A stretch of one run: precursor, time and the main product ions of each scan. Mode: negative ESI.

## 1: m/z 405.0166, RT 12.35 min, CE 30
   mass/charge         Height
=============================
       69.9362            250
      117.9268             50
      240.9885            242
      254.9866            188
      260.9960            833
      281.0016           1000
      284.9798             71
      301.0090            232
      304.9846             93
      321.0187             53
      324.9941             93

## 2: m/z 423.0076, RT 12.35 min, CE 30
   mass/charge         Height
=============================
       71.9455             46
       81.9268             38
      248.9961             97
      266.9881             59
      278.9841            965
      279.9903             50
      298.9913           1000
      302.9889             43
      316.9819             44
      318.9988            170
      322.9752             87
      327.8413             41
      342.9791             57
      362.9847             54
      423.0124             50

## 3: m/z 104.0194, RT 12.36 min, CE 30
   mass/charge         Height
=============================
       63.0904            358
       69.9777           1000
       92.0200            365
       95.0334            311

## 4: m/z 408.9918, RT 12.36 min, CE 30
   mass/charge         Height
=============================
       58.0606             39
       95.0562             42
      124.9620             40
      143.0235             39
      245.0013             62
      254.9866             62
      265.0089            142
      304.9837           1000
      310.9928             44
      324.9886            125
      328.9816             91
      348.9915             79

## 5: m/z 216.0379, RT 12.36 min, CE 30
   mass/charge         Height
=============================
       86.0085             50
      152.9960             20
      153.1272            462
      154.1314             83
      171.0303             38
      176.9972             25
      197.1187           1000
      198.1201            245
      199.0224             45
      216.0385            684

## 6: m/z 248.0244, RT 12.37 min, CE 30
   mass/charge         Height
=============================
       50.0307             38
       91.0053             35
       92.9947             41
      102.0037             52
      103.0008             94
      110.0213             37
      112.9837             71
      115.0203             49
      116.9946             41
      130.0153            162
      131.0124            194
      159.0066             40
      173.0271            175
      174.0241            873
      175.0192            488
      176.9972            106
      178.9905             86
      180.9900             51
      182.9856             82
      187.0189             41
      188.9970             96
      198.9985             59
      201.0212            184
      202.0169           1000
      203.0148            688
      206.9875            140
      209.0019            103
      217.0326            313
      218.0305            808
      219.0262            479
      220.0296            145
      221.0267            115
      226.9922            270
      227.9976             48
      228.9902            379
      231.0483             47

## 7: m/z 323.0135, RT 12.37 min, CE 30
   mass/charge         Height
=============================
       71.8899             50
       94.9938             63
      113.1525             66
      154.9916            140
      174.9974             59
      178.9928             98
      186.9971             55
      192.9905            364
      197.0007             64
      198.9985            479
      216.9882            460
      219.0054            508
      230.1516             56
      232.9859             55
      234.9991             62
      236.9970            119
      239.0134             88
      242.9878            219
      254.9862            252
      258.9799             66
      262.9934            333
      282.9795           1000
      283.9831             99
      302.9843            393
      303.9918             68
      317.3355             59

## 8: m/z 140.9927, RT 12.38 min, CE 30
   mass/charge         Height
=============================
       61.6272           1000
       75.8814            848
       96.6621            900
      102.6931            918

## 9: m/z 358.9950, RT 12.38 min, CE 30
   mass/charge         Height
=============================
       92.9939             22
      232.9825             25
      250.9944             45
      254.9866           1000
      255.9898             33
      274.9917            129
      278.9857             97
      290.9869             24
      298.9919             57
      314.0320             35
      315.0267             30
      318.9826             54
      338.9897             25
      343.9875             29
      358.9904             39

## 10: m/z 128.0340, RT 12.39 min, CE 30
   mass/charge         Height
=============================
       55.5171            204
       64.8434            205
       65.6381            198
       70.4324            485
       79.8148            199
       97.7236            245
      112.8210            283
      128.0346           1000

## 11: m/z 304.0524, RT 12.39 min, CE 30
   mass/charge         Height
=============================
      129.0199             68
      130.0168            163
      131.0124             67
      144.0314             48
      154.9916             77
      170.9858             41
      172.0297            107
      173.0270            817
      174.0241           1000
      175.0193            194
      178.9905             77
      181.0062             43
      194.9889             31
      198.9985            113
      216.9901            302
      217.9915             37
      219.0054             49
      220.9831             60
      223.0003             80
      224.9972             52
      242.0350             33
      243.0309             74
      244.9824            399
      254.9866             38
      258.0455             34
      260.0465             59
      261.0398            147
      262.0388             58
      262.9908             58
      264.9908            312
      282.9809            200
      284.9984            159
      286.0417            404
      287.0390            555

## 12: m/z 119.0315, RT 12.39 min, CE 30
   mass/charge         Height
=============================
       60.7910           1000
       77.2758            849

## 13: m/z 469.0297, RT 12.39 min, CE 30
   mass/charge         Height
=============================
       80.0086             84
       83.9396             78
      217.8541             81
      264.9884            188
      278.9843            209
      284.9977            837
      300.9879            109
      305.0048           1000
      316.9819            185
      325.0107            432
      344.9760            277

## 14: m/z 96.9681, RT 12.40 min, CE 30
   mass/charge         Height
=============================
       70.0093             62
       78.9575           1000
       79.9556             69

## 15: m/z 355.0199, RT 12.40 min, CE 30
   mass/charge         Height
=============================
       66.0425             56
      108.9898             60
      127.8464             64
      164.9958             57
      204.9879            348
      210.9988            343
      220.9831            101
      228.9902            119
      231.0053           1000
      234.9820             68
      242.9878             66
      248.9961             89
      251.0111            384
      254.9866            189
      266.9881            239
      270.9798            252
      274.9969            198
      294.9769            362
      314.9896            218
      334.9942            156
      345.3653             56

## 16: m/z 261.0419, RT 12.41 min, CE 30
   mass/charge         Height
=============================
      129.0199            275
      130.0167           1000
      131.0123            642
      216.0392             25
      217.0331            166
      218.0312            270
      219.0269             38
      240.9883             24
      243.0313             95
      244.0258             93
      261.0398            104

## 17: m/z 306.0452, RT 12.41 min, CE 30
   mass/charge         Height
=============================
       70.9681             40
      128.9949             26
      130.0166            125
      131.0122            190
      173.0269            121
      174.0222            862
      175.0193           1000
      198.9985             20
      216.9879             71
      218.0311             40
      219.0270             32
      220.9831             25
      224.9972             21
      226.9919             38
      242.9842             37
      244.0261            110
      244.9834             89
      245.9864             29
      246.9995             73
      261.0438             47
      262.0384            160
      263.0348             75
      264.9884            114
      266.9869            331
      284.9980             33
      287.0399            302
      288.0338            659
      289.0322            200

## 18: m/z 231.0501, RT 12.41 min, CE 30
   mass/charge         Height
=============================
       68.9943             20
       86.0085             48
       87.0052             53
       90.9165             22
       99.9243             99
      101.0210             28
      115.9194             64
      116.9262             32
      130.9910             27
      140.9947             24
      143.9511             42
      144.9226             43
      171.0049             22
      182.9856             43
      187.9393             38
      190.9918            126
      210.9994            230
      218.9225             24
      231.0516           1000

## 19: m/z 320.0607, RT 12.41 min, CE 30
   mass/charge         Height
=============================
      130.0153            169
      131.0124            301
      145.0285            157
      164.9958            188
      170.9858            261
      174.0240            785
      175.0195           1000
      182.9856            165
      187.0432            160
      188.0395            444
      189.0359            593
      191.0116            155
      192.9900            159
      204.9882            270
      214.9913            413
      216.9875            458
      219.0055            156
      232.9859            492
      236.9935            344
      238.9924            295
      239.9978            171
      240.9883            364
      252.9901            180
      254.9866            212
      257.0029            152
      258.9997            333
      260.9958            534
      276.0551            298
      278.9822            682
      281.0063            265
      288.0340            326
      289.0335            156
      298.9919            471
      300.9879            223
      302.0505            667
      303.0489            282

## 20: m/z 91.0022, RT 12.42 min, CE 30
   mass/charge         Height
=============================
       52.9982            646
       53.1680            687
       57.1692            608
       62.0052            608
       70.2522            627
       72.1142           1000
       87.4022            708

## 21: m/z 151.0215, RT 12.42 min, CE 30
   mass/charge         Height
=============================
      104.0196            144
      105.0158           1000
      130.0167             56
      131.0123            159

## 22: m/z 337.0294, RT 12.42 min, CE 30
   mass/charge         Height
=============================
       70.8950            102
      112.9849            140
      132.9888            128
      185.0025            116
      193.0078            370
      198.9825            131
      204.9882            279
      210.9994            173
      213.0151            523
      228.9902            289
      232.9858            572
      236.9970            288
      246.9995            248
      248.9964            569
      252.9901            300
      256.9813            882
      266.9881            151
      276.9878           1000
      288.9217            113
      296.9978            633
      316.9768            728

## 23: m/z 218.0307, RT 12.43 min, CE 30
   mass/charge         Height
=============================
       86.0085             31
       87.0051             53
      112.9837              9
      144.0314             10
      145.0285             12
      172.0274             36
      173.0247             45
      198.9985              7
      200.0191             18
      201.0160             12
      218.0311           1000

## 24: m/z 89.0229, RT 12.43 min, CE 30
   mass/charge         Height
=============================
       59.5127             60
       66.0130             57
       89.0233           1000

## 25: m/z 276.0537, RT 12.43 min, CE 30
   mass/charge         Height
=============================
      129.0196             61
      130.0153            656
      131.0122           1000
      144.0314            303
      145.0284            472
      192.9872            112
      228.9902             21
      231.0522             68
      232.0473            251
      233.0426            153
      236.9970             25
      244.0294             50
      245.0231             25
      254.9853             77
      255.9898             21
      257.0497             28
      258.0421             77
      259.0392             24
      276.0547            115

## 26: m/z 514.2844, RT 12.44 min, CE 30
   mass/charge         Height
=============================
       69.8568             23
      350.9912              8
      370.9925              9
      514.2897           1000

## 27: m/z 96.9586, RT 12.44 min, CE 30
   mass/charge         Height
=============================
       78.9575            798
       79.9557             34
       96.9584           1000

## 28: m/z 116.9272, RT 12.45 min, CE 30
   mass/charge         Height
=============================
       72.0445             47
       73.0278            163
       99.9244            154
      114.8520             45
      116.9273           1000

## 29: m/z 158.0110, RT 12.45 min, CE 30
   mass/charge         Height
=============================
       70.9976             31
       87.0052             32
       97.0645             50
      100.1350             27
      102.9869             87
      113.0590             50
      114.9872            144
      129.0199             87
      130.0166            884
      131.0122           1000
      135.9074             28
      139.0010             36
      158.0108            209

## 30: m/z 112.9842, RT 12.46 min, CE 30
   mass/charge         Height
=============================
       68.9943           1000
      112.9838             48

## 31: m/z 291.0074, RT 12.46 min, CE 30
   mass/charge         Height
=============================
       67.0491             76
       72.9255             74
       73.0603             86
      129.0199            129
      130.0156            633
      131.0126            630
      144.0314            211
      145.0283            585
      154.9916            126
      159.0446             72
      166.9918             91
      186.9973           1000
      204.9874            450
      207.0042            438
      210.9994            180
      217.0330            207
      218.0311            219
      230.9884            273
      243.0309            120
      244.0294            184
      245.0268            117
      246.0267            131
      247.0584             87
      250.9938            426
      270.9756            424

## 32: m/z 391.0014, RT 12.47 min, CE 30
   mass/charge         Height
=============================
      104.0831             26
      134.0512             25
      142.9262             26
      209.8269             23
      216.9875             34
      221.9679             25
      244.9832             37
      246.7714             25
      247.0216             30
      264.9884             47
      266.9879           1000
      267.9923             46
      283.0051             28
      286.9929            546
      290.1694             31
      290.9869             62
      304.9846             32
      307.0002             47
      310.9928             50
      330.9829             85
      341.2864             25
      350.9850             43
      370.9925             31

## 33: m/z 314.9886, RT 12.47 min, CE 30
   mass/charge         Height
=============================
       57.0329             22
       57.9307             25
       59.0125             27
       68.9944            503
      112.9838           1000
      130.9913            106
      178.9905             38
      191.0116             28
      194.9863             43
      206.9847             26
      210.9994             61
      226.9952             43
      228.9902             55
      231.0051             44
      254.9866             83
      266.9839             64
      274.9926             76
      294.9822             83
      314.9855            140

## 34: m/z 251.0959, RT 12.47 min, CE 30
   mass/charge         Height
=============================
       73.1059             10
       76.9688             20
       79.9557             38
      109.0276             12
      120.9588            483
      147.0050             24
      167.0123             11
      179.1064             27
      182.9856             18
      186.9995             17
      190.9916             49
      202.9930             19
      205.0188             12
      207.1008             55
      210.9994            102
      219.0270             14
      222.9972             13
      231.0066             95
      232.0476             14
      233.0432             30
      251.0963           1000

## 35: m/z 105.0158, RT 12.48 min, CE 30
   mass/charge         Height
=============================
       59.1301            405
       66.0741            362
       69.6904            389
       70.4262           1000

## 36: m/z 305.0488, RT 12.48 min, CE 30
   mass/charge         Height
=============================
      130.0165            150
      131.0123            106
      154.9916             28
      172.0297             29
      173.0267            365
      174.0242           1000
      175.0192            417
      178.9928             49
      181.0085             40
      197.0033             26
      198.9985             36
      201.0133             43
      216.9905            119
      218.0311             43
      220.9831             56
      224.9972             44
      236.9970             54
      240.9883             23
      243.0309             57
      244.0286             87
      244.9827            359
      245.9864             22
      260.0465             27
      261.0401             92
      262.0386            144
      264.9915            327
      284.9991            123
      286.0404            113
      287.0393            559
      288.0332            402

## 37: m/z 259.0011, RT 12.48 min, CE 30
   mass/charge         Height
=============================
       69.9766             25
      102.9473             34
      108.8496             25
      125.0389             24
      128.0230            158
      129.0198           1000
      130.0166            803
      131.0124             67
      146.9375            152
      148.9789             22
      154.9913            151
      174.9975            326
      192.9895            173
      195.0044             36
      198.9825             74
      215.0392             56
      216.0388            285
      217.0330            176
      217.9915             24
      218.9870             62
      230.9842            160
      238.9917            145
      241.0380             56
      242.0343            168

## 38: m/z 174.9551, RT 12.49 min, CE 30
   mass/charge         Height
=============================
      118.9650             89
      146.9594           1000
      154.9918             46
      160.9759             85
      174.9559            119

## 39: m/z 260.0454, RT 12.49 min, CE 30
   mass/charge         Height
=============================
      128.0236             50
      129.0199            608
      130.0153           1000
      131.0123            286
      174.9973             29
      216.0386            108
      217.0328            296
      218.0310             98
      220.9831             23
      240.9883             23
      242.0345             80
      243.0305            136
      260.0469             84

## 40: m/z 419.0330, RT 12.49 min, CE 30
   mass/charge         Height
=============================
       59.9744            110
       71.9750            102
       92.0963             96
      187.0966            199
      228.9902            159
      234.9991            171
      244.9832            105
      248.9961            299
      252.9863            148
      255.0056           1000
      266.9877            550
      269.2744            107
      275.0100            797
      294.9822            922
      298.9919            193
      314.9896            404
      334.9942            194
      358.9969            121

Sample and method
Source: Homo sapiens
Acquired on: Agilent 6545 QTOF
Strain: MDA-MB-231
Extract: 80% methanol
Genotype: control (empty vector)
Material: breast cancer cells
Sample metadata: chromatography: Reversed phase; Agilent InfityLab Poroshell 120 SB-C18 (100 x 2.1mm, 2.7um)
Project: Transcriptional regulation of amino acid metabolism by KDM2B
